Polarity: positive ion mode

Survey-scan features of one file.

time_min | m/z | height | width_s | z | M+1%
0.70 | 146.163 | 2.9e2 | 5 | 1 | 15
0.71 | 223.984 | 6.3e2 | 4 | - | -
0.71 | 128.019 | 2.4e2 | 5 | - | -
0.72 | 109.999 | 8.2e2 | 3 | - | -
0.72 | 200.969 | 5.2e2 | 4 | - | -
0.72 | 182.960 | 4.5e2 | 3 | - | -
0.72 | 640.857 | 4.1e2 | 4 | 1 | 64
0.72 | 111.009 | 3.6e2 | 4 | - | -
0.72 | 112.006 | 3.4e2 | 4 | 1 | 8
0.72 | 198.938 | 3.3e2 | 4 | 1 | 21
0.72 | 638.860 | 3.1e2 | 4 | - | -
0.72 | 639.860 | 2.9e2 | 3 | - | -
0.72 | 225.986 | 2.9e2 | 4 | - | -
0.72 | 224.989 | 2.5e2 | 4 | - | -
0.72 | 384.916 | 2.1e2 | 4 | - | -
0.72 | 114.988 | 2.0e2 | 5 | - | -
0.72 | 268.943 | 2.0e2 | 4 | - | -
0.72 | 151.035 | 1.9e2 | 4 | - | -
0.72 | 201.973 | 1.9e2 | 4 | - | -
0.72 | 410.911 | 1.7e2 | 2 | - | -
0.72 | 383.915 | 1.6e2 | 3 | - | -
0.72 | 312.911 | 1.6e2 | 3 | - | -
0.72 | 656.834 | 1.5e2 | 3 | 1 | 60
0.73 | 426.886 | 1.6e2 | 4 | - | -
0.73 | 125.986 | 1.5e2 | 4 | - | -
0.74 | 114.099 | 4.2e2 | 3 | - | -
0.74 | 131.126 | 4.2e2 | 6 | - | -
0.76 | 320.858 | 8.9e2 | 2 | - | -
0.79 | 290.840 | 2.6e3 | 3 | - | -
0.79 | 206.879 | 1.7e3 | 3 | - | -
0.79 | 122.922 | 1.1e3 | 3 | - | -
0.79 | 292.841 | 9.2e2 | 3 | - | -
0.79 | 380.755 | 9.2e2 | 2 | - | -
0.79 | 716.582 | 8.3e2 | 2 | - | -
0.79 | 632.626 | 8.2e2 | 2 | - | -
0.79 | 718.582 | 6.0e2 | 2 | - | -
0.79 | 464.713 | 6.0e2 | 2 | - | -
0.79 | 634.626 | 5.8e2 | 2 | - | -
0.79 | 806.503 | 4.9e2 | 2 | - | -
0.79 | 722.547 | 4.4e2 | 3 | - | -
0.79 | 382.755 | 4.0e2 | 3 | - | -
0.79 | 886.496 | 3.9e2 | 2 | - | -
0.79 | 884.497 | 3.8e2 | 2 | - | -
0.79 | 554.631 | 3.8e2 | 3 | - | -
0.79 | 466.712 | 3.0e2 | 2 | - | -
0.79 | 804.536 | 2.3e2 | 2 | - | -
0.79 | 1142.344 | 2.0e2 | 2 | - | -
0.79 | 542.711 | 9.2e2 | 3 | - | -
0.79 | 458.755 | 7.3e2 | 3 | - | -
0.79 | 208.882 | 5.6e2 | 3 | - | -
0.79 | 544.710 | 5.2e2 | 3 | - | -
0.79 | 638.592 | 4.5e2 | 3 | - | -
0.79 | 460.754 | 3.4e2 | 3 | - | -
0.79 | 124.923 | 2.4e2 | 3 | - | -
0.80 | 251.026 | 1.1e3 | 3 | - | -
0.80 | 208.971 | 6.3e2 | 3 | - | -
0.80 | 706.565 | 2.4e2 | 2 | - | -
0.80 | 334.985 | 2.3e2 | 2 | - | -
0.80 | 448.729 | 2.0e2 | 2 | - | -
0.81 | 112.895 | 4.6e2 | 2 | - | -
0.82 | 213.071 | 1.0e3 | 2 | - | -
0.82 | 224.985 | 3.0e2 | 3 | - | -
0.82 | 196.047 | 1.7e2 | 2 | - | -
0.84 | 147.072 | 6.2e2 | 3 | - | -
0.84 | 174.893 | 2.3e2 | 5 | - | -
0.84 | 240.864 | 1.7e2 | 2 | - | -
0.85 | 104.099 | 6.5e2 | 4 | - | -
0.85 | 130.045 | 6.2e2 | 6 | - | -
0.86 | 214.058 | 1.8e2 | 3 | - | -
0.87 | 159.075 | 2.1e2 | 3 | - | -
0.90 | 353.077 | 1.9e2 | 3 | - | -
0.90 | 302.021 | 3.9e2 | 4 | - | -
0.91 | 246.055 | 2.8e2 | 4 | - | -
0.91 | 323.066 | 2.2e2 | 2 | - | -
0.92 | 263.010 | 4.4e2 | 8 | - | -
0.93 | 475.995 | 1.0e3 | 3 | 1 | 18
0.93 | 244.087 | 5.4e2 | 3 | 1 | 16
0.93 | 383.069 | 4.3e2 | 5 | - | -
0.93 | 490.158 | 3.7e2 | 3 | 1 | 23
0.93 | 325.100 | 3.1e2 | 2 | - | -
0.93 | 585.094 | 2.8e2 | 2 | - | -
0.93 | 723.165 | 2.8e2 | 2 | - | -
0.93 | 553.101 | 2.7e2 | 2 | - | -
0.93 | 783.181 | 2.5e2 | 2 | - | -
0.93 | 584.104 | 2.1e2 | 2 | - | -
0.93 | 261.033 | 1.9e2 | 3 | - | -
0.93 | 127.038 | 1.6e2 | 3 | - | -
0.93 | 198.040 | 1.6e2 | 2 | - | -
0.94 | 196.041 | 1.2e3 | 2 | - | -
0.94 | 396.041 | 1.1e3 | 3 | 1 | 22
0.94 | 664.090 | 4.0e2 | 3 | 1 | 30
0.94 | 834.054 | 3.3e2 | 3 | - | -
0.94 | 612.142 | 2.7e2 | 2 | 1 | 46
0.94 | 359.093 | 2.4e2 | 2 | - | -
0.94 | 856.049 | 1.8e2 | 3 | - | -
0.94 | 543.097 | 1.8e2 | 4 | 1 | 25
0.94 | 344.077 | 1.5e2 | 3 | - | -
0.95 | 513.949 | 4.5e2 | 3 | 1 | 21
0.96 | 130.086 | 1.8e2 | 5 | - | -
1.30 | 118.084 | 2.0e2 | 3 | - | -
1.31 | 130.082 | 3.9e2 | 3 | 1 | 10
1.45 | 309.088 | 6.4e2 | 8 | - | -
1.45 | 179.045 | 4.0e2 | 7 | - | -
1.45 | 615.155 | 1.5e2 | 6 | 1 | 32
1.45 | 308.510 | 1.5e2 | 4 | - | -
1.46 | 308.067 | 2.1e3 | 5 | - | -
1.46 | 310.081 | 4.0e2 | 7 | - | -
1.46 | 233.055 | 1.7e2 | 7 | - | -
1.50 | 745.109 | 2.4e2 | 6 | 1 | 32
1.56 | 358.087 | 6.1e2 | 5 | 1 | 18
1.57 | 196.042 | 7.1e2 | 6 | 1 | 12
1.57 | 491.958 | 2.0e2 | 7 | 1 | 27
1.57 | 396.044 | 1.9e2 | 6 | 1 | 19
1.57 | 410.998 | 1.8e2 | 8 | 1 | 35
1.83 | 332.123 | 7.6e2 | 3 | 1 | 19
1.88 | 307.070 | 6.4e2 | 4 | 2 | 34
1.88 | 613.134 | 3.8e2 | 3 | 1 | 29
1.88 | 182.078 | 2.3e2 | 3 | - | -
1.88 | 484.102 | 2.0e2 | 3 | 1 | 19
1.88 | 308.077 | 2.0e2 | 3 | - | -
1.97 | 132.099 | 3.0e2 | 3 | 1 | 9
1.97 | 210.058 | 2.3e2 | 3 | 1 | 14
1.98 | 372.104 | 2.0e2 | 3 | 1 | 19
2.00 | 121.063 | 2.5e2 | 3 | 1 | 13
2.05 | 132.099 | 3.3e2 | 3 | - | -
2.17 | 180.086 | 1.9e2 | 2 | - | -
2.30 | 538.107 | 5.0e2 | 3 | 1 | 29
2.37 | 146.060 | 2.2e2 | 4 | - | -
2.39 | 226.066 | 5.4e2 | 3 | 1 | 15
2.41 | 210.072 | 3.5e2 | 3 | - | -
2.55 | 240.045 | 4.4e2 | 4 | - | -
2.56 | 166.080 | 6.8e2 | 3 | - | -
2.56 | 120.077 | 5.2e2 | 3 | - | -
2.63 | 158.080 | 1.6e2 | 4 | 1 | 10
2.64 | 369.989 | 1.5e2 | 3 | - | -
2.66 | 308.126 | 2.6e2 | 3 | - | -
2.67 | 178.087 | 2.3e2 | 4 | - | -
2.67 | 161.061 | 1.6e2 | 2 | - | -
2.82 | 238.089 | 2.9e2 | 3 | - | -
2.82 | 400.133 | 2.8e2 | 3 | - | -
2.82 | 188.108 | 2.1e2 | 3 | - | -
2.89 | 192.139 | 1.8e2 | 3 | - | -
3.06 | 342.094 | 5.2e2 | 3 | - | -
3.06 | 324.086 | 2.7e2 | 3 | 1 | 22
3.06 | 395.003 | 2.7e2 | 3 | 1 | 32
3.06 | 475.965 | 2.7e2 | 3 | - | -
3.06 | 446.005 | 2.4e2 | 3 | 1 | 16
3.07 | 180.048 | 4.7e2 | 3 | 1 | 15
3.07 | 162.039 | 2.7e2 | 3 | 1 | 9
3.07 | 536.109 | 2.1e2 | 3 | - | -
3.07 | 132.047 | 1.8e2 | 3 | - | -
3.11 | 392.138 | 2.5e2 | 3 | 1 | 13
3.21 | 191.031 | 1.8e2 | 3 | - | -
3.22 | 188.066 | 4.5e2 | 2 | - | -
3.22 | 205.095 | 2.5e2 | 3 | - | -
3.27 | 158.960 | 1.7e2 | 88 | - | -
3.32 | 422.011 | 1.9e2 | 5 | 1 | 38
3.33 | 369.099 | 8.8e2 | 3 | 1 | 26
3.33 | 208.060 | 2.3e2 | 3 | - | -
3.34 | 414.146 | 1.7e3 | 3 | 1 | 21
3.34 | 252.100 | 1.4e3 | 2 | - | -
3.34 | 862.186 | 7.7e2 | 2 | 1 | 37
3.34 | 130.063 | 3.9e2 | 5 | 1 | 15
3.34 | 498.153 | 2.8e2 | 3 | 1 | 29
3.34 | 253.108 | 2.5e2 | 3 | - | -
3.34 | 381.131 | 2.4e2 | 3 | - | -
3.34 | 502.969 | 2.3e2 | 5 | 1 | 23
3.34 | 254.102 | 2.0e2 | 3 | - | -
3.34 | 494.101 | 1.8e2 | 2 | - | -
3.35 | 202.121 | 5.5e2 | 3 | 1 | 18
3.35 | 548.017 | 1.8e2 | 4 | 1 | 28
3.42 | 207.059 | 2.0e2 | 3 | - | -
3.48 | 249.081 | 4.0e2 | 3 | 1 | 16
3.61 | 277.159 | 2.7e2 | 3 | - | -
3.72 | 773.181 | 3.1e2 | 3 | 1 | 38
3.73 | 741.192 | 1.7e3 | 3 | 1 | 40
3.73 | 595.140 | 4.2e2 | 4 | 1 | 28
3.73 | 433.099 | 2.8e2 | 3 | 1 | 28
3.74 | 364.114 | 1.6e2 | 4 | - | -
3.81 | 440.027 | 3.2e2 | 4 | - | -
3.81 | 387.113 | 1.9e2 | 3 | - | -
3.81 | 673.101 | 1.5e2 | 3 | - | -
3.82 | 225.069 | 1.1e3 | 3 | - | -
3.82 | 208.069 | 3.4e2 | 3 | - | -
3.82 | 635.130 | 3.3e2 | 3 | 1 | 29
3.82 | 664.087 | 3.0e2 | 4 | - | -
3.82 | 404.141 | 2.8e2 | 3 | 1 | 24
3.82 | 386.109 | 2.7e2 | 3 | - | -
3.82 | 665.090 | 2.6e2 | 3 | - | -
3.82 | 441.032 | 2.6e2 | 3 | 1 | 19
3.82 | 795.197 | 2.5e2 | 3 | - | -
3.82 | 790.242 | 2.3e2 | 3 | - | -
3.82 | 607.117 | 2.2e2 | 2 | 2 | 56
3.82 | 827.134 | 2.0e2 | 3 | 1 | 44
3.82 | 226.077 | 1.9e2 | 3 | - | -
3.82 | 224.065 | 1.8e2 | 4 | - | -
3.82 | 411.075 | 1.7e2 | 5 | 1 | 26
3.82 | 425.070 | 1.7e2 | 5 | 1 | 24
3.86 | 237.063 | 7.1e2 | 2 | 1 | 16
3.86 | 532.976 | 2.1e2 | 3 | 1 | 28
3.86 | 399.107 | 9.2e2 | 4 | 1 | 22
3.86 | 160.073 | 4.0e2 | 3 | 1 | 14
3.96 | 741.195 | 1.5e2 | 3 | 1 | 36
3.97 | 757.188 | 2.5e3 | 3 | 1 | 36
3.97 | 404.141 | 5.4e2 | 3 | 1 | 21
3.97 | 225.071 | 4.0e2 | 4 | - | -
3.97 | 441.034 | 1.8e2 | 2 | - | -
4.01 | 207.135 | 3.1e2 | 3 | 1 | 22
4.05 | 379.086 | 1.6e2 | 3 | - | -
4.15 | 1343.292 | 2.0e2 | 4 | 1 | 64
4.18 | 193.045 | 4.4e2 | 3 | - | -
4.18 | 325.046 | 3.3e2 | 4 | - | -
4.18 | 326.056 | 2.1e2 | 4 | 1 | 21
4.25 | 595.143 | 1.4e3 | 4 | 1 | 35
4.25 | 433.100 | 2.0e2 | 4 | - | -
4.33 | 235.551 | 2.0e2 | 3 | - | -
4.44 | 399.109 | 3.9e2 | 3 | 1 | 19
4.45 | 237.065 | 4.0e2 | 4 | 1 | 14
4.45 | 160.074 | 3.3e2 | 5 | 1 | 13
4.55 | 207.135 | 2.8e2 | 3 | - | -
4.59 | 579.147 | 2.7e3 | 4 | 1 | 32
4.59 | 433.096 | 1.4e3 | 4 | 1 | 25
4.87 | 207.047 | 1.6e3 | 2 | - | -
4.87 | 1075.118 | 8.0e2 | 4 | 1 | 53
4.87 | 340.068 | 6.7e2 | 4 | - | -
4.87 | 735.057 | 6.4e2 | 3 | 1 | 36
4.87 | 1415.183 | 3.9e2 | 4 | 1 | 62
4.87 | 341.076 | 3.7e2 | 5 | 1 | 20
4.87 | 698.163 | 3.6e2 | 3 | 1 | 38
4.87 | 1074.109 | 2.9e2 | 3 | - | -
4.87 | 705.099 | 2.8e2 | 5 | 1 | 35
4.87 | 358.104 | 2.8e2 | 4 | 1 | 24
4.87 | 323.068 | 2.8e2 | 3 | - | -
4.87 | 207.412 | 2.8e2 | 2 | - | -
4.87 | 175.037 | 2.3e2 | 4 | 1 | 16
4.87 | 703.114 | 2.1e2 | 3 | 1 | 33
4.87 | 207.477 | 1.9e2 | 3 | - | -
4.88 | 647.098 | 1.3e3 | 4 | 1 | 30
4.88 | 208.069 | 5.0e2 | 5 | 1 | 20
4.88 | 1045.157 | 4.0e2 | 4 | 1 | 53
4.88 | 225.073 | 2.7e2 | 5 | 1 | 23
4.89 | 325.050 | 2.2e2 | 4 | - | -
4.89 | 734.049 | 2.1e2 | 4 | - | -
4.90 | 813.118 | 2.7e2 | 3 | 1 | 39
4.90 | 436.166 | 5.5e2 | 4 | 1 | 21
4.90 | 239.086 | 3.2e2 | 4 | - | -
4.90 | 441.123 | 2.8e2 | 5 | - | -
4.91 | 450.183 | 1.7e2 | 4 | 1 | 24
4.96 | 735.055 | 5.3e2 | 4 | - | -
4.96 | 705.094 | 3.1e2 | 4 | 1 | 35
4.96 | 734.048 | 3.0e2 | 4 | - | -
4.96 | 394.995 | 2.5e2 | 4 | 1 | 25
4.96 | 436.016 | 1.8e2 | 10 | - | -
4.96 | 207.052 | 1.3e3 | 2 | - | -
4.96 | 358.102 | 5.8e2 | 4 | 1 | 20
4.96 | 365.034 | 1.5e2 | 10 | 1 | 19
4.97 | 435.011 | 3.1e2 | 5 | - | -
5.40 | 465.081 | 6.0e2 | 6 | 1 | 27
5.41 | 575.154 | 7.2e2 | 6 | 1 | 35
5.72 | 369.108 | 2.8e2 | 7 | 1 | 20
6.32 | 543.187 | 2.3e2 | 10 | 1 | 28
7.11 | 201.044 | 4.2e2 | 12 | - | -
7.76 | 158.960 | 2.9e2 | 364 | - | -
8.93 | 387.169 | 9.5e2 | 14 | 1 | 27
8.93 | 418.211 | 2.5e2 | 23 | 1 | 30
8.93 | 404.197 | 1.5e2 | 7 | 1 | 24
14.07 | 614.464 | 1.5e2 | 49 | - | -
14.89 | 492.438 | 1.6e2 | 4 | 1 | 49
14.95 | 282.274 | 3.4e2 | 15 | - | -
15.00 | 452.406 | 1.5e2 | 28 | - | -
15.00 | 454.422 | 1.5e2 | 14 | - | -
15.05 | 623.258 | 3.5e2 | 11 | 1 | 28
15.07 | 621.249 | 3.1e3 | 11 | - | -
15.10 | 622.254 | 1.3e3 | 11 | - | -
15.10 | 620.242 | 1.1e3 | 11 | - | -
15.10 | 480.439 | 2.2e2 | 100 | - | -
15.11 | 796.491 | 2.9e2 | 9 | - | -
15.11 | 482.451 | 2.4e2 | 16 | - | -
15.11 | 466.423 | 1.9e2 | 80 | - | -
15.14 | 182.963 | 1.7e2 | 85 | - | -
15.15 | 468.437 | 2.2e2 | 30 | 1 | 38
15.19 | 143.961 | 1.7e2 | 64 | - | -
15.19 | 454.425 | 1.5e2 | 4 | - | -
15.20 | 100.508 | 3.0e2 | 49 | - | -
15.20 | 478.426 | 1.7e2 | 76 | - | -
15.22 | 184.985 | 2.8e2 | 80 | 1 | 8
15.22 | 482.454 | 2.5e2 | 7 | 1 | 46
15.23 | 112.015 | 5.6e2 | 60 | - | -
15.23 | 614.484 | 1.5e2 | 24 | - | -
15.23 | 141.983 | 1.5e2 | 15 | - | -
15.25 | 492.440 | 2.1e2 | 95 | - | -
15.28 | 111.521 | 1.9e2 | 54 | - | -
15.29 | 593.257 | 6.9e2 | 10 | 1 | 42
15.29 | 796.491 | 1.5e2 | 8 | - | -
15.33 | 111.015 | 9.4e2 | 130 | - | -
15.33 | 139.988 | 3.1e2 | 57 | - | -
15.34 | 482.450 | 2.7e2 | 32 | 1 | 43
15.34 | 518.455 | 2.0e2 | 42 | - | -
15.35 | 528.410 | 1.6e2 | 11 | - | -
15.37 | 494.455 | 2.8e2 | 87 | 1 | 46
15.39 | 506.455 | 2.6e2 | 87 | - | -
15.39 | 614.495 | 1.6e2 | 5 | - | -
15.39 | 523.486 | 1.5e2 | 25 | - | -
15.41 | 810.505 | 1.7e2 | 8 | 1 | 56
15.41 | 452.402 | 1.5e2 | 17 | - | -
15.45 | 508.470 | 3.3e2 | 78 | 1 | 54
15.46 | 468.439 | 1.7e2 | 3 | - | -
15.48 | 520.470 | 2.9e2 | 80 | - | -
15.48 | 572.497 | 1.6e2 | 4 | - | -
15.48 | 484.471 | 1.5e2 | 17 | - | -
15.49 | 496.467 | 3.0e2 | 79 | 1 | 43
15.49 | 566.546 | 1.7e2 | 26 | - | -
15.49 | 504.440 | 1.7e2 | 70 | 1 | 52
15.50 | 574.518 | 2.0e2 | 6 | - | -
15.51 | 558.488 | 1.6e2 | 14 | - | -
15.52 | 498.486 | 1.7e2 | 31 | - | -
15.56 | 532.470 | 2.3e2 | 45 | - | -
15.56 | 572.472 | 2.2e2 | 6 | - | -
15.56 | 484.472 | 1.7e2 | 36 | - | -
15.59 | 518.453 | 1.8e2 | 44 | - | -
15.59 | 510.485 | 3.1e2 | 66 | - | -
15.59 | 468.433 | 2.0e2 | 21 | - | -
15.60 | 596.578 | 1.5e2 | 5 | - | -
15.61 | 602.541 | 1.5e2 | 21 | - | -
15.61 | 556.455 | 1.5e2 | 12 | - | -
15.63 | 558.483 | 1.6e2 | 44 | - | -
15.64 | 482.447 | 2.5e2 | 15 | - | -
15.64 | 521.471 | 1.5e2 | 60 | - | -
15.66 | 586.507 | 1.7e2 | 7 | - | -
15.68 | 440.354 | 1.7e2 | 3 | - | -
15.69 | 669.271 | 1.6e2 | 5 | - | -
15.70 | 614.501 | 2.2e2 | 7 | - | -
15.70 | 540.532 | 2.1e2 | 5 | - | -
15.70 | 556.457 | 1.5e2 | 5 | - | -
15.71 | 512.500 | 2.0e2 | 61 | - | -
15.73 | 572.477 | 2.3e2 | 4 | - | -
15.73 | 454.390 | 2.2e2 | 9 | - | -
15.73 | 606.574 | 1.7e2 | 33 | - | -
15.74 | 538.514 | 3.5e2 | 55 | 1 | 41
15.74 | 534.485 | 3.3e2 | 75 | - | -
15.74 | 546.484 | 2.3e2 | 73 | - | -
15.74 | 563.514 | 1.8e2 | 36 | - | -
15.74 | 523.485 | 1.7e2 | 54 | - | -
15.74 | 618.569 | 1.5e2 | 4 | - | -
15.75 | 526.516 | 2.3e2 | 51 | - | -
15.75 | 560.500 | 2.4e2 | 50 | - | -
15.75 | 608.576 | 1.8e2 | 4 | - | -
15.75 | 525.501 | 1.6e2 | 47 | - | -
15.75 | 511.487 | 1.5e2 | 13 | - | -
15.76 | 522.485 | 3.4e2 | 74 | - | -
15.76 | 537.500 | 1.9e2 | 88 | - | -
15.77 | 592.557 | 2.2e2 | 18 | 1 | 57
15.78 | 466.418 | 1.7e2 | 18 | - | -
15.80 | 395.211 | 2.0e2 | 9 | 1 | 31
15.80 | 572.493 | 1.7e2 | 10 | - | -
15.80 | 408.919 | 1.6e2 | 9 | 1 | 24
15.81 | 536.500 | 3.8e2 | 64 | - | -
15.81 | 564.529 | 3.5e2 | 72 | 1 | 56
15.81 | 524.499 | 3.3e2 | 78 | - | -
15.81 | 574.512 | 2.3e2 | 61 | - | -
15.81 | 498.485 | 1.9e2 | 37 | - | -
15.81 | 509.467 | 1.6e2 | 15 | - | -
15.82 | 552.527 | 3.2e2 | 128 | 1 | 45
15.82 | 548.499 | 3.1e2 | 99 | - | -
15.82 | 532.464 | 2.2e2 | 18 | - | -
15.82 | 602.546 | 1.8e2 | 20 | - | -
15.83 | 562.514 | 3.2e2 | 84 | - | -
15.83 | 535.485 | 1.7e2 | 46 | - | -
15.84 | 576.527 | 3.1e2 | 120 | - | -
15.86 | 540.527 | 2.4e2 | 37 | - | -
15.86 | 588.527 | 2.2e2 | 80 | - | -
15.86 | 824.521 | 1.9e2 | 7 | 1 | 59
15.86 | 550.513 | 3.9e2 | 149 | 1 | 55
15.86 | 539.517 | 1.7e2 | 51 | - | -
15.86 | 600.521 | 1.6e2 | 4 | - | -
15.88 | 614.499 | 2.7e2 | 8 | - | -
15.88 | 558.478 | 1.5e2 | 7 | - | -
15.89 | 531.397 | 2.7e2 | 5 | - | -
15.89 | 592.559 | 2.5e2 | 12 | - | -
15.90 | 608.585 | 1.6e2 | 37 | - | -
15.92 | 482.451 | 1.9e2 | 7 | - | -
15.92 | 586.510 | 1.6e2 | 19 | - | -
15.93 | 578.542 | 3.2e2 | 142 | - | -
15.93 | 454.385 | 2.3e2 | 5 | - | -
15.95 | 566.542 | 3.2e2 | 124 | - | -
15.95 | 284.290 | 2.3e2 | 9 | 1 | 27
15.95 | 549.498 | 1.7e2 | 75 | - | -
15.96 | 620.590 | 1.7e2 | 7 | - | -
15.97 | 553.529 | 1.6e2 | 8 | - | -
15.97 | 504.434 | 1.5e2 | 16 | - | -
15.97 | 468.413 | 2.0e2 | 5 | - | -
15.98 | 602.539 | 2.2e2 | 73 | - | -
15.99 | 554.543 | 2.4e2 | 84 | - | -
15.99 | 602.545 | 2.0e2 | 6 | - | -
15.99 | 531.412 | 1.8e2 | 4 | - | -
16.00 | 620.583 | 1.9e2 | 12 | - | -
16.01 | 614.498 | 2.5e2 | 11 | - | -
16.01 | 577.527 | 1.7e2 | 28 | - | -
16.01 | 542.429 | 1.5e2 | 14 | - | -
16.02 | 311.308 | 3.2e2 | 7 | 1 | 17
